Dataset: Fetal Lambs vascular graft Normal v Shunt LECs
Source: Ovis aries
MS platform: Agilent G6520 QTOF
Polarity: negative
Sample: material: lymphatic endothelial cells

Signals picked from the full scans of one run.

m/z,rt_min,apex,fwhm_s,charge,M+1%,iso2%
194.881,26.25,1.9e3,29,-,-,-
456.831,26.27,3.7e3,37,-,-,-
473.845,26.27,2.5e3,36,-,-,-
194.938,26.28,3.1e3,38,-,-,-
475.841,26.30,3.4e3,32,-,-,-
258.920,26.33,4.6e3,42,1,23,-
476.838,26.37,2.9e3,36,-,-,-
116.962,26.38,2.8e3,59,-,-,-
474.840,26.40,9.4e3,36,-,-,-
398.862,26.40,3.3e3,22,-,-,-
436.858,26.40,1.8e3,33,-,-,-
397.864,26.48,4.0e3,35,-,-,-
335.900,26.52,3.6e3,39,-,-,-
165.018,26.53,5.6e3,67,1,20,-
121.029,26.55,6.6e3,67,-,-,-
174.956,26.57,3.8e3,54,-,-,-
370.868,26.58,3.4e3,43,-,-,-
234.922,26.58,1.9e3,35,-,-,-
336.897,26.60,1.3e4,39,1,27,-
233.924,26.60,2.0e3,33,-,-,-
292.891,26.63,1.2e4,45,-,-,-
172.958,26.65,3.8e4,60,-,-,-
232.924,26.65,1.1e4,95,-,-,-
310.901,26.65,4.5e3,47,1,24,-
274.881,26.65,2.3e3,44,-,-,-
352.856,26.67,3.3e3,45,-,-,-
155.947,26.68,3.4e3,59,-,-,-
294.889,26.70,2.2e3,28,-,-,-
154.947,26.72,3.0e4,67,-,-,-
136.936,26.72,8.5e3,62,-,-,-
293.890,26.72,2.8e3,32,-,-,-
173.957,26.73,4.3e3,56,-,-,-
156.946,26.73,3.5e3,49,-,-,-
186.974,26.82,2.0e3,51,-,-,-
407.277,26.87,1.8e3,41,-,-,-
433.294,26.88,4.4e3,40,1,39,-
330.981,26.88,1.7e3,6,-,-,-
225.011,26.90,2.9e3,11,2,29,-
380.975,26.90,2.0e3,13,-,-,-
235.181,26.92,3.2e3,34,-,-,-
199.170,26.92,3.1e3,11,1,17,-
282.251,26.95,1.9e3,53,-,-,-
265.147,26.97,3.1e4,9,1,17,7
439.114,26.97,2.6e3,15,-,-,-
227.202,26.97,2.4e3,11,-,-,-
311.168,27.00,5.4e3,21,-,-,-
248.973,27.02,3.3e4,21,1,4,-
256.235,27.02,2.3e3,19,-,-,-
293.181,27.02,1.9e3,18,-,-,-
300.990,27.02,1.8e3,32,-,-,-
297.152,27.02,1.7e3,19,-,-,-
235.020,27.05,2.5e3,37,-,-,-
325.184,27.05,2.4e3,47,1,26,-
194.937,27.05,1.9e3,18,-,-,-
1040.036,27.12,2.1e3,216,-,-,-
193.030,27.12,1.9e3,9,-,-,-
310.901,27.18,2.5e3,29,-,-,-
300.993,27.20,1.9e3,12,-,-,-
286.912,27.32,1.9e3,21,-,-,-
235.016,27.38,2.5e3,9,-,-,-
286.912,27.47,2.1e3,116,-,-,-
194.893,27.50,2.0e3,11,-,-,-
256.237,27.52,1.9e3,45,-,-,-
194.935,27.52,1.8e3,12,-,-,-
173.958,27.60,2.0e3,65,-,-,-
397.864,27.63,2.0e3,53,-,-,-
456.832,27.65,2.2e3,100,-,-,-
244.965,27.68,2.8e3,80,-,-,-
534.808,27.70,2.2e3,144,-,-,-
165.017,27.75,2.0e3,34,-,-,-
194.894,27.78,2.0e3,11,-,-,-
171.138,27.80,2.1e3,70,-,-,-
201.026,27.85,2.2e3,42,-,-,-
227.201,27.85,1.7e3,49,-,-,-
193.030,27.87,2.1e3,11,-,-,-
235.023,27.92,2.9e3,12,-,-,-
397.863,28.03,1.9e3,64,-,-,-
412.832,28.07,2.5e3,59,-,-,-
256.238,28.08,1.9e3,13,-,-,-
193.025,28.10,1.9e3,6,-,-,-
235.017,28.12,3.2e3,7,-,-,-
193.026,28.23,1.8e3,9,-,-,-
412.830,28.25,1.9e3,36,-,-,-
192.993,28.30,1.9e3,13,-,-,-
171.138,28.32,2.1e3,36,-,-,-
414.852,28.32,1.7e3,15,-,-,-
282.252,28.33,2.0e3,102,-,-,-
121.034,28.43,1.8e3,65,-,-,-
302.987,28.45,1.8e3,42,-,-,-
193.029,28.53,2.2e3,18,-,-,-
192.883,28.53,1.9e3,90,-,-,-
227.203,28.62,1.8e3,16,-,-,-
199.168,28.70,1.7e3,14,-,-,-
242.967,28.78,4.0e3,10,-,-,-
235.020,28.83,2.8e3,25,-,-,-
258.922,28.83,1.8e3,7,-,-,-
199.170,28.87,2.0e3,323,-,-,-
256.236,28.93,2.0e3,75,-,-,-
176.045,28.97,2.3e3,185,-,-,-
412.833,28.97,1.8e3,31,-,-,-
258.922,29.08,1.7e3,24,-,-,-
235.018,29.13,2.9e3,20,-,-,-
302.988,29.25,2.1e3,180,-,-,-
194.891,29.33,1.7e3,9,-,-,-
171.137,29.37,2.4e3,88,-,-,-
193.022,29.43,1.8e3,8,-,-,-
235.002,29.48,3.1e3,8,-,-,-
256.238,29.48,2.1e3,12,-,-,-
408.861,29.50,1.8e3,258,-,-,-
235.019,29.52,2.9e3,12,-,-,-
412.831,29.52,1.7e3,9,-,-,-
254.902,29.53,1.7e3,28,-,-,-
192.993,29.67,2.1e3,14,-,-,-
235.002,29.70,2.8e3,6,-,-,-
256.235,29.70,1.9e3,11,-,-,-
258.920,29.73,1.9e3,30,-,-,-
256.237,29.75,1.7e3,5,-,-,-
284.266,29.77,1.8e3,14,-,-,-
235.015,29.82,2.9e3,11,-,-,-
244.966,29.83,3.7e3,212,-,-,-
235.019,29.97,2.7e3,11,-,-,-
258.918,30.02,1.8e3,11,1,26,-
194.888,30.17,1.8e3,19,-,-,-
474.846,30.18,2.2e3,6,-,-,-
193.032,30.18,2.1e3,18,-,-,-
254.902,30.22,1.7e3,55,-,-,-
227.201,30.23,2.2e3,197,-,-,-
256.236,30.27,2.1e3,140,-,-,-
192.992,30.33,1.7e3,18,-,-,-
474.843,30.35,2.3e3,101,-,-,-
325.184,30.37,2.2e3,102,-,-,-
258.919,30.40,1.8e3,78,1,25,-
235.016,30.43,2.8e3,10,-,-,-
193.020,30.43,1.7e3,8,-,-,-
194.887,30.55,1.7e3,6,-,-,-
302.985,30.58,1.8e3,9,-,-,-
192.993,30.63,1.9e3,11,-,-,-
194.887,30.78,2.0e3,7,-,-,-
254.901,30.90,2.0e3,81,-,-,-
282.252,30.95,2.3e3,126,-,-,-
235.015,31.12,3.2e3,15,-,-,-
192.994,31.23,1.8e3,8,-,-,-
300.991,31.40,3.7e3,437,-,-,-
193.031,31.52,2.0e3,17,-,-,-
192.993,31.53,2.2e3,45,-,-,-
410.854,31.57,1.7e3,99,-,-,-
194.891,31.58,1.7e3,11,-,-,-
141.016,31.82,1.7e3,250,-,-,-
235.013,31.88,3.2e3,19,-,-,-
284.268,32.00,1.8e3,32,-,-,-
235.013,32.08,3.0e3,6,-,-,-
396.860,32.08,1.7e3,54,-,-,-
235.037,32.17,2.2e3,7,-,-,-
192.993,32.30,1.8e3,12,-,-,-
192.993,32.57,1.9e3,8,-,-,-
325.184,32.75,2.1e3,84,-,-,-
408.860,32.80,1.7e3,116,-,-,-
302.988,32.92,2.2e3,91,-,-,-
305.218,32.92,1.8e3,138,-,-,-
249.015,32.93,7.0e3,15,-,-,-
171.138,32.95,3.1e3,254,-,-,-
235.034,33.02,2.7e3,7,-,-,-
235.002,33.03,3.5e3,7,-,-,-
227.201,33.08,1.7e3,21,-,-,-
193.032,33.17,2.1e3,16,-,-,-
227.201,33.25,2.0e3,27,-,-,-
194.887,33.27,1.8e3,36,-,-,-
249.015,33.28,7.1e3,9,-,-,-
244.966,33.33,3.5e3,191,-,-,-
235.012,33.35,3.5e3,21,-,-,-
249.012,33.38,7.5e3,9,-,-,-
325.183,33.43,2.1e3,12,-,-,-
192.993,33.45,2.2e3,28,-,-,-
302.989,33.45,2.1e3,35,-,-,-
233.044,33.52,1.7e3,71,-,-,-
284.267,33.60,1.8e3,131,-,-,-
325.186,33.60,1.7e3,10,-,-,-
248.972,33.75,1.7e4,143,1,5,-
410.854,33.77,1.7e3,98,-,-,-
193.031,33.82,1.9e3,26,-,-,-
249.016,33.83,7.3e3,15,1,9,-
235.008,33.83,3.8e3,13,-,-,-
325.187,33.83,2.0e3,10,-,-,-
192.995,33.83,2.0e3,9,-,-,-
235.012,33.87,3.6e3,8,-,-,-
192.993,33.90,2.2e3,30,-,-,-
249.015,34.03,6.8e3,10,-,-,-
235.002,34.05,3.9e3,8,-,-,-
235.009,34.25,3.6e3,26,-,-,-
248.976,34.28,1.5e4,17,-,-,-
194.887,34.32,1.9e3,16,-,-,-
227.202,34.32,1.9e3,63,-,-,-
193.032,34.43,2.0e3,18,-,-,-
248.972,34.48,1.6e4,25,-,-,-
249.015,34.48,7.2e3,25,-,-,-
256.238,34.52,2.1e3,8,-,-,-
193.029,34.67,1.9e3,7,-,-,-
235.008,34.72,4.3e3,8,-,-,-
248.975,34.75,1.7e4,7,-,-,-
194.885,34.87,1.7e3,8,-,-,-
